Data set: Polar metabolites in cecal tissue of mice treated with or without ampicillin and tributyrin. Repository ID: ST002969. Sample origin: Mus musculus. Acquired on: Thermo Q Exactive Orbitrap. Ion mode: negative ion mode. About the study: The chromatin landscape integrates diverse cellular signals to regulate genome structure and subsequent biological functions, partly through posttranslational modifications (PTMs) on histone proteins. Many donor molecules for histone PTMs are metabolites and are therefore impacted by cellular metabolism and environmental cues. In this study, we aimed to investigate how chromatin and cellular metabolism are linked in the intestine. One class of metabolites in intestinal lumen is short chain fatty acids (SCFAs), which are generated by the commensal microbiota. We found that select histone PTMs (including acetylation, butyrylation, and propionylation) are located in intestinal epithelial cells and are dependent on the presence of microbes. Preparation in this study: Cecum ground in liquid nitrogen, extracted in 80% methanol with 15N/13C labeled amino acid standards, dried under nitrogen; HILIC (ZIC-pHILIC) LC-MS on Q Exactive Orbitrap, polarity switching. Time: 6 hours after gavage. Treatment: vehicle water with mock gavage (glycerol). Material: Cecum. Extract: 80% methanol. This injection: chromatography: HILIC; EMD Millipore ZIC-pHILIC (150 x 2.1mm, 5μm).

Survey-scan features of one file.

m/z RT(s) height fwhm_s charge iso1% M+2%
103.999 928 2.0e5 27 - - -
366.109 928 1.6e5 13 - - -
345.098 928 1.5e5 15 1 22 -
245.012 928 1.3e5 15 - - -
60.009 928 1.2e5 168 - - -
205.052 928 1.0e5 17 - - -
424.114 928 7.7e4 17 - - -
180.059 928 6.8e4 17 - - -
272.054 928 6.7e4 15 - - -
230.067 928 5.4e4 36 - - -
308.098 928 4.9e4 23 - - -
555.155 928 4.6e5 11 1 22 6
554.158 928 2.6e5 11 - - -
613.161 928 8.9e4 15 1 25 -
455.121 928 7.5e4 11 1 18 -
471.079 928 7.1e4 15 1 19 -
533.148 928 6.8e4 11 1 33 8
445.083 928 5.0e4 15 1 15 -
111.009 929 5.3e5 38 - - -
397.079 929 2.5e5 19 1 13 -
301.065 929 8.9e4 10 - - -
396.083 929 7.2e4 19 - - -
170.997 929 6.6e4 27 - - -
605.175 930 3.1e5 11 1 24 7
521.099 930 8.7e4 15 1 17 -
604.179 930 7.6e4 11 - - -
591.154 930 5.6e4 17 1 48 13
559.133 930 5.5e4 13 1 20 -
160.061 931 3.5e5 13 1 8 -
200.056 931 3.4e5 15 1 10 -
114.020 931 2.4e5 8 - - -
83.014 931 2.0e5 50 - - -
395.063 931 7.0e4 17 - - -
215.033 931 6.3e4 13 - - -
182.046 931 5.1e4 15 - - -
71.014 933 3.8e5 23 - - -
133.027 933 1.2e5 15 - - -
382.100 933 6.6e4 15 - - -
132.080 933 6.0e4 13 - - -
557.081 934 2.1e5 23 1 16 4
549.168 934 6.4e4 17 1 26 7
73.022 935 1.9e5 10 - - -
218.030 935 5.8e4 50 - - -
85.030 937 5.2e5 56 - - -
287.049 937 2.2e5 13 - - -
124.040 937 7.7e4 19 - - -
303.023 937 6.7e4 13 - - -
620.138 937 3.2e5 12 1 20 6
642.120 937 6.9e4 12 - - -
57.034 939 4.7e5 48 - - -
114.020 939 4.5e5 13 - - -
300.049 939 4.0e5 15 1 10 -
130.051 939 3.4e5 13 - - -
73.023 939 1.7e5 19 - - -
130.023 939 1.6e5 50 - - -
156.030 939 9.3e4 13 - - -
58.030 939 5.6e4 13 - - -
200.018 939 5.3e4 15 - - -
487.100 939 4.5e5 15 1 16 4
226.035 941 2.5e5 15 1 11 -
124.007 941 1.8e5 13 - - -
236.023 941 1.1e5 17 - - -
519.093 941 8.2e4 13 - - -
492.076 941 5.0e4 13 1 13 -
134.047 943 3.5e5 12 1 8 -
304.044 943 3.3e5 10 - - -
326.026 943 7.3e4 8 - - -
198.041 943 6.8e4 13 - - -
391.032 943 6.0e4 19 - - -
659.115 943 1.5e5 10 1 22 6
473.051 943 6.0e4 10 - - -
445.052 945 3.1e5 10 1 12 3
478.090 945 1.3e5 15 1 16 13
448.997 945 8.0e4 15 1 15 -
371.019 947 1.5e5 15 1 11 -
248.984 947 6.8e4 19 - - -
417.061 947 6.7e4 17 - - -
437.074 947 6.0e4 35 - - -
383.047 947 5.0e4 21 - - -
472.063 947 2.7e5 17 1 13 -
518.070 947 6.8e4 15 1 15 -
351.006 949 8.0e4 12 - - -
365.002 949 5.8e4 15 - - -
171.078 949 5.5e4 13 - - -
172.098 949 5.4e4 90 - - -
537.017 949 2.4e5 12 1 11 4
552.990 949 1.1e5 13 1 9 9
709.031 949 6.8e4 12 - - -
197.003 951 2.0e5 15 - - -
409.043 951 1.1e5 17 - - -
238.994 951 9.6e4 19 - - -
402.987 951 6.9e4 13 - - -
389.030 951 5.7e4 13 - - -
196.006 951 5.5e4 15 - - -
453.070 951 3.2e5 23 1 15 -
454.089 951 2.6e5 23 - - -
515.034 951 1.8e5 12 1 11 -
456.089 951 1.7e5 25 1 27 3
538.979 951 9.6e4 12 1 13 6
452.073 951 8.2e4 21 - - -
229.012 953 5.3e5 15 1 7 -
131.035 953 3.6e5 15 - - -
186.041 953 2.1e5 15 - - -
211.025 953 1.5e5 15 1 11 -
401.025 953 1.2e5 13 - - -
59.014 953 1.0e5 10 - - -
270.932 953 9.0e4 19 - - -
142.051 953 8.1e4 79 - - -
427.053 953 7.2e4 15 - - -
211.001 953 5.3e4 35 - - -
470.038 953 1.7e5 13 1 15 -
752.061 953 1.1e5 15 1 24 5
475.065 953 5.3e4 13 - - -
730.079 955 8.1e4 13 1 24 10
768.034 955 5.1e4 13 1 22 -
316.034 956 2.0e5 21 - - -
553.048 957 1.3e5 13 1 18 7
517.024 957 5.4e4 13 1 17 12
107.036 958 1.0e5 13 - - -
647.065 959 3.6e5 12 1 20 6
515.056 959 3.3e5 13 1 17 4
598.036 959 1.5e5 12 1 15 5
622.060 959 1.2e5 13 1 19 5
580.047 959 7.5e4 15 1 17 -
624.085 959 6.9e4 13 1 23 7
555.010 959 5.9e4 13 1 19 -
122.025 960 1.5e5 34 - - -
112.040 960 1.0e5 10 - - -
750.059 961 1.7e5 12 1 25 -
533.066 961 1.6e5 13 1 20 -
495.101 961 1.3e5 17 2 40 -
620.019 961 7.8e4 13 1 20 -
166.015 962 1.4e5 17 - - -
258.038 962 1.2e5 17 - - -
853.052 962 1.2e5 11 1 25 9
531.051 962 6.1e4 17 1 22 -
341.004 964 6.6e4 13 - - -
493.027 964 1.4e5 11 1 16 -
448.004 964 1.4e5 13 1 11 -
463.978 964 6.3e4 13 - - -
548.060 964 5.5e4 10 1 15 -
503.999 964 4.9e4 15 1 13 -
224.023 966 4.5e5 15 1 6 5
62.997 966 1.5e5 284 - - -
361.018 966 7.1e4 13 - - -
298.070 966 5.8e4 13 - - -
253.050 966 5.6e4 15 - - -
128.010 968 3.4e5 8 - - -
168.991 968 1.8e5 15 - - -
210.029 968 1.7e5 15 - - -
259.013 968 1.6e5 34 1 11 -
105.019 968 1.5e5 17 - - -
154.051 968 6.3e4 19 - - -
225.007 968 5.6e4 21 - - -
117.060 968 5.1e4 6 - - -
628.056 968 2.1e5 13 1 16 7
644.030 968 8.7e4 15 1 23 11
852.131 968 5.6e4 11 1 27 -
243.027 970 3.7e5 19 1 10 -
227.023 970 1.7e5 17 - - -
632.071 970 7.5e4 15 1 20 -
75.009 972 3.7e5 48 - - -
662.158 972 2.6e5 17 1 25 9
448.113 972 2.2e5 19 1 16 -
774.070 972 6.3e4 15 1 32 10
460.086 972 5.9e4 11 - - -
635.123 972 5.1e4 17 - - -
112.040 974 3.1e5 23 1 7 -
178.978 974 6.5e4 75 - - -
769.076 974 7.7e4 15 1 20 -
190.018 975 9.1e4 21 - - -
116.978 975 8.6e4 15 - - -
115.044 975 7.1e4 21 - - -
441.069 976 1.9e5 33 1 16 -
695.087 976 1.2e5 11 1 21 8
440.073 976 5.2e4 31 - - -
59.014 977 3.0e5 21 - - -
222.008 977 2.5e5 15 - - -
211.028 977 5.3e4 15 - - -
488.059 978 2.2e5 13 1 13 3
510.041 978 8.3e4 15 1 13 -
469.158 978 6.2e4 12 1 18 -
526.016 978 4.9e4 13 1 13 11
204.051 979 2.8e5 15 1 7 -
73.023 979 2.0e5 10 - - -
167.997 979 1.2e5 15 - - -
163.025 979 9.4e4 138 - - -
207.051 979 6.2e4 100 - - -
278.034 981 1.5e5 15 - - -
281.031 981 1.4e5 17 - - -
239.034 981 1.3e5 17 - - -
128.010 983 4.1e5 21 - - -
103.040 983 1.8e5 280 - - -
303.013 983 6.2e4 16 - - -
136.052 983 4.8e4 12 - - -
467.091 983 9.5e4 16 1 19 -
106.041 985 3.5e5 19 1 5 -
83.025 985 2.0e5 498 - - -
94.981 985 6.7e4 75 - - -
207.999 987 1.5e5 17 - - -
